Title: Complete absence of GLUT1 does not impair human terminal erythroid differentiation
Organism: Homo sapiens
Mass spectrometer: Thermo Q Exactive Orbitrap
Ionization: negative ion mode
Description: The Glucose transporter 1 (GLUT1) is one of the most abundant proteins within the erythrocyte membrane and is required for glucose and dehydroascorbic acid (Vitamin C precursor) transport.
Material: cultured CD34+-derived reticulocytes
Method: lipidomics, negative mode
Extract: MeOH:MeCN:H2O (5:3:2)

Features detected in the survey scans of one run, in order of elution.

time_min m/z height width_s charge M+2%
4.66 145.8644 3.3e4 7 - -
4.66 287.1504 2.6e4 56 - -
4.66 211.0973 1.8e4 8 - -
4.66 224.0318 1.3e4 3 - -
4.67 719.3446 2.5e4 68 - -
4.67 357.2285 1.7e4 16 - -
4.67 398.1159 1.7e4 8 - -
4.67 347.1715 1.6e4 8 - -
4.67 1160.1685 1.6e4 12 - -
4.68 345.1559 3.3e4 77 - -
4.68 275.1505 2.6e4 70 - -
4.68 445.2088 1.6e4 10 - -
4.68 429.0555 1.5e4 2 - -
4.68 253.1811 1.4e4 5 - -
4.69 315.1815 3.2e4 68 - -
4.69 213.0765 3.0e4 78 - -
4.69 227.0924 2.8e4 73 - -
4.69 401.0733 1.5e4 5 - -
4.69 229.1808 1.4e4 11 - -
4.70 308.0070 2.6e4 55 - -
4.70 221.9709 2.6e4 69 - -
4.70 375.2019 1.5e4 8 - -
4.70 198.9072 1.7e5 69 - -
4.70 187.8841 3.8e4 54 - -
4.70 214.9034 3.1e4 39 - -
4.70 347.0355 2.0e4 2 - -
4.70 877.1432 1.6e4 9 - -
4.70 192.8801 1.4e4 3 - -
4.71 143.8675 6.1e4 71 - -
4.71 155.9102 4.3e4 13 - -
4.71 257.9474 3.4e4 50 - -
4.71 157.9073 3.1e4 68 - -
4.71 280.0244 2.9e4 69 - -
4.71 1158.1717 2.4e4 66 - -
4.72 242.9665 1.5e5 44 1 63
4.72 211.9289 1.2e5 77 - -
4.72 193.8535 8.9e4 57 - -
4.72 220.8727 6.7e4 36 - -
4.72 195.9326 6.5e4 12 - -
4.72 213.9259 4.4e4 54 - -
4.72 145.8646 3.4e4 3 - -
4.72 218.9218 3.4e4 44 - -
4.72 377.0861 2.6e4 4 - -
4.72 249.8168 2.2e4 4 - -
4.72 194.8771 2.1e4 7 - -
4.72 229.0716 1.7e4 9 - -
4.72 195.8506 1.5e4 4 - -
4.73 192.9581 1.5e5 5 - -
4.73 190.8587 1.4e5 74 - -
4.73 210.9310 1.3e5 33 - -
4.73 174.8281 1.3e5 4 - -
4.73 219.9773 1.1e5 6 - -
4.73 192.8558 9.6e4 74 - -
4.73 144.8653 7.6e4 75 - -
4.73 176.9802 6.8e4 3 - -
4.73 194.9551 5.3e4 4 - -
4.73 176.8254 4.8e4 4 - -
4.73 203.9996 4.4e4 6 - -
4.73 222.9518 3.9e4 20 - -
4.73 220.9957 3.7e4 5 - -
4.73 213.9055 3.7e4 33 - -
4.73 197.9059 3.7e4 17 - -
4.73 177.9049 3.6e4 3 - -
4.73 186.8863 3.5e4 7 - -
4.73 178.9776 3.5e4 4 - -
4.73 132.8667 3.4e4 4 - -
4.73 434.2188 3.4e4 11 - -
4.73 258.9007 2.9e4 12 - -
4.73 179.9020 2.7e4 3 - -
4.73 179.9547 2.6e4 35 - -
4.73 188.8832 2.5e4 34 - -
4.73 169.8335 2.5e4 5 - -
4.73 249.8921 2.5e4 24 - -
4.73 134.8638 2.3e4 3 - -
4.73 197.9297 2.1e4 6 - -
4.73 215.9016 1.9e4 7 - -
4.73 152.9356 1.7e4 2 - -
4.73 157.0348 1.2e4 2 - -
4.73 299.0065 1.1e5 3 - -
4.73 197.8517 1.0e5 4 - -
4.73 212.9271 6.9e4 36 - -
4.73 195.8547 6.7e4 4 - -
4.73 146.8624 6.2e4 74 - -
4.73 236.9920 5.9e4 3 - -
4.73 204.9241 5.8e4 3 - -
4.73 317.9766 5.8e4 3 - -
4.73 341.1093 5.6e4 4 - -
4.73 237.9503 5.1e4 28 - -
4.73 231.9434 5.0e4 5 - -
4.73 271.9410 4.5e4 3 - -
4.73 244.8968 4.3e4 5 - -
4.73 199.8494 3.9e4 4 - -
4.73 295.8201 3.4e4 2 - -
4.73 202.9869 2.8e4 3 - -
4.73 214.9237 2.6e4 12 - -
4.73 171.8845 2.5e4 2 - -
4.73 320.8421 2.4e4 2 - -
4.73 322.8391 2.4e4 2 - -
4.73 337.2367 2.4e4 26 - -
4.73 190.9854 2.3e4 12 - -
4.73 211.9190 2.3e4 3 - -
4.73 239.9456 2.2e4 10 - -
4.73 201.8475 2.0e4 3 - -
4.73 274.9621 1.9e4 2 - -
4.73 347.8611 1.9e4 2 - -
4.73 301.9812 1.9e4 2 - -
4.73 319.9536 1.7e4 2 - -
4.73 392.9653 1.6e4 3 - -
4.74 316.9792 9.7e4 3 - -
4.74 238.9688 7.4e4 7 - -
4.74 283.0290 6.8e4 3 - -
4.74 159.9779 5.8e4 10 - -
4.74 381.0096 4.5e4 3 - -
4.74 318.9741 4.0e4 3 - -
4.74 198.9751 2.7e4 2 - -
4.74 365.0319 2.1e4 2 - -
4.74 160.9784 2.0e4 9 - -
4.74 244.9528 2.0e4 8 - -
4.74 292.9349 1.7e4 2 - -
4.74 218.9308 1.4e4 2 - -
4.75 387.0267 1.4e5 3 - -
4.75 398.9821 6.8e4 2 - -
4.75 362.9823 5.3e4 2 - -
4.75 168.0019 5.1e4 4 - -
4.75 280.9787 5.0e4 2 - -
4.75 180.9228 4.9e4 5 - -
4.75 181.9371 4.7e4 2 - -
4.75 185.9105 4.7e4 11 - -
4.75 469.0297 4.3e4 5 - -
4.75 261.8785 3.8e4 2 - -
4.75 225.9944 3.7e4 2 - -
4.75 288.8978 3.7e4 2 - -
4.75 480.9858 3.6e4 2 - -
4.75 345.0159 3.3e4 5 - -
4.75 390.0011 3.2e4 3 - -
4.75 240.9785 2.7e4 2 - -
4.75 399.9796 2.7e4 2 - -
4.75 307.9980 2.5e4 2 - -
4.75 320.9717 2.3e4 1 - -
4.75 444.9854 2.2e4 2 - -
4.75 400.9775 2.1e4 2 - -
4.75 172.9572 2.1e4 3 - -
4.75 472.0042 1.8e4 4 - -
4.75 196.9939 1.5e4 2 - -
4.75 320.9975 1.5e4 2 - -
4.75 427.0188 1.4e4 6 - -
4.76 200.9446 8.3e4 2 - -
4.76 282.9485 5.7e4 3 - -
4.76 305.0599 4.0e4 2 - -
4.76 156.9420 2.7e4 2 - -
4.76 154.9464 2.7e4 2 - -
4.76 181.0089 2.3e4 8 - -
4.76 263.0128 2.2e4 3 - -
4.76 460.2451 2.0e4 6 - -
4.76 260.8737 1.2e4 3 - -
4.77 236.9160 3.4e4 3 - -
4.77 176.9486 3.2e4 3 - -
4.77 182.9207 3.2e4 5 - -
4.77 174.9333 2.6e4 7 - -
4.77 142.9431 1.8e4 5 - -
4.77 178.9442 1.8e4 2 - -
4.77 242.0055 1.0e4 8 - -
4.77 231.0872 6.9e4 11 - -
4.77 201.8923 6.7e4 4 - -
4.77 160.9730 5.5e4 12 - -
4.77 226.9943 5.3e4 9 - -
4.77 183.0040 3.2e4 8 - -
4.77 272.8836 2.8e4 2 - -
4.77 145.0496 2.6e4 10 - -
4.77 161.0994 1.6e4 4 - -
4.77 840.5762 1.5e4 3 - -
4.77 275.8788 1.4e4 3 - -
4.77 950.1654 1.3e4 4 - -
4.77 816.5774 1.2e4 4 - -
4.77 301.2023 9.5e3 4 - -
4.78 196.9010 1.6e5 3 - -
4.78 199.8967 8.0e4 3 - -
4.78 354.8523 2.6e4 3 - -
4.78 197.9010 2.3e4 3 - -
4.78 334.8460 1.2e4 3 - -
4.78 227.9897 1.1e4 6 - -
4.78 356.8484 1.1e4 2 - -
4.78 279.8711 1.1e4 2 - -
4.79 274.8795 7.5e4 4 - -
4.79 482.2548 4.1e4 4 2 -
4.79 182.9496 1.4e4 8 - -
4.79 838.5601 1.3e4 4 - -
4.79 277.8745 1.1e5 4 - -
4.79 278.8713 6.1e4 4 - -
4.79 141.0190 2.6e4 5 - -
4.79 263.0718 2.6e4 5 - -
4.79 131.0337 2.2e4 7 - -
4.79 352.8562 1.7e4 4 - -
4.79 202.8900 1.5e4 3 - -
4.79 490.2524 1.3e4 4 - -
4.79 1222.2266 1.3e4 6 - -
4.79 217.0713 9.6e3 7 - -
4.79 215.0558 9.3e3 11 - -
4.79 413.9623 8.8e3 2 - -
4.80 380.2576 7.9e4 5 - -
4.80 376.2260 6.4e4 5 1 -
4.80 221.0608 2.6e4 5 - -
4.80 263.0354 2.4e4 4 - -
4.80 340.9406 2.1e4 7 - -
4.80 406.2730 2.1e4 5 - -
4.80 331.9592 1.8e4 7 - -
4.80 836.5454 1.8e4 7 1 -
4.80 175.0604 1.3e4 6 - -
4.80 878.1329 7.3e3 2 - -
4.81 221.0244 1.3e5 6 1 -
4.81 810.5301 1.0e5 7 1 19
4.81 410.9877 2.3e4 6 - -
4.81 1069.5720 2.1e4 4 - -
4.81 1222.6547 2.0e4 4 - -
4.81 329.0208 1.9e4 6 - -
4.81 1386.6868 1.5e4 3 2 -
4.81 1386.9382 1.5e4 5 - -
4.81 247.0823 1.4e4 10 - -
4.81 1069.8220 1.4e4 4 - -
4.81 311.2231 8.2e3 7 - -
4.81 253.1444 8.2e3 4 - -
4.81 199.0606 7.9e3 5 - -
4.82 179.0134 3.6e4 8 - -
4.82 328.9846 3.5e4 7 - -
4.82 1069.4462 1.8e4 3 - -
4.82 217.9007 1.7e4 9 - -
4.82 411.0239 1.6e4 5 - -
4.82 808.5144 1.6e4 7 1 -
4.82 246.9811 3.9e4 8 - -
4.82 381.2607 1.6e4 5 - -
4.82 255.2460 1.5e4 6 - -
4.82 352.9459 1.4e4 7 - -
4.82 1426.4342 1.4e4 3 - -
4.82 270.9427 1.2e4 6 - -
4.82 203.0556 1.2e4 11 - -
4.82 834.5296 1.2e4 6 - -
4.82 166.0218 1.0e4 10 - -
4.82 352.9820 9.1e3 2 - -
4.82 243.1965 8.1e3 4 - -
4.82 241.9585 7.9e3 3 - -
4.82 819.1579 7.6e3 3 - -
4.83 247.0175 1.8e4 7 - -
4.83 1069.3238 1.4e4 4 - -
4.83 286.9740 1.2e4 7 - -
4.83 283.2581 1.1e4 6 - -
4.83 164.8883 1.0e4 7 - -
4.83 167.1068 9.3e3 7 - -
4.84 249.9557 1.1e4 8 - -
4.84 355.9203 9.9e3 6 - -
4.84 189.0398 9.0e3 10 - -
4.84 167.0368 8.5e3 7 - -
4.84 204.9702 9.2e3 6 - -
4.84 251.1289 8.9e3 11 - -
4.85 255.2221 1.7e4 7 - -
4.85 289.9485 1.2e4 6 - -
4.85 334.9336 7.3e3 2 - -
4.86 172.0607 7.6e3 3 - -
4.86 1426.2670 1.7e4 5 - -
4.86 1086.1290 8.9e3 8 - -
4.87 561.9080 8.9e3 3 - -
4.87 239.1399 6.9e3 3 - -
4.87 950.1635 6.8e3 4 - -
4.87 195.0770 6.8e3 4 - -
4.88 951.1634 7.6e3 3 - -
4.88 327.2543 7.5e3 2 - -
4.88 256.2000 7.1e3 4 - -
4.88 275.1505 7.0e3 4 - -
4.89 178.0866 6.3e3 4 - -
4.90 127.0388 7.9e3 7 - -
4.90 229.0715 6.8e3 2 - -
4.90 287.1139 6.8e3 2 - -
4.90 137.0233 9.1e3 9 - -
4.91 819.1555 7.2e3 5 - -
4.92 160.0969 7.8e3 7 - -
4.92 1379.9883 7.2e3 3 - -
4.92 139.0389 6.9e3 5 - -
4.92 150.0081 6.2e3 4 - -
4.95 611.1443 8.5e3 5 - -
4.95 209.0815 7.2e3 5 - -
4.96 506.9913 8.6e3 4 - -
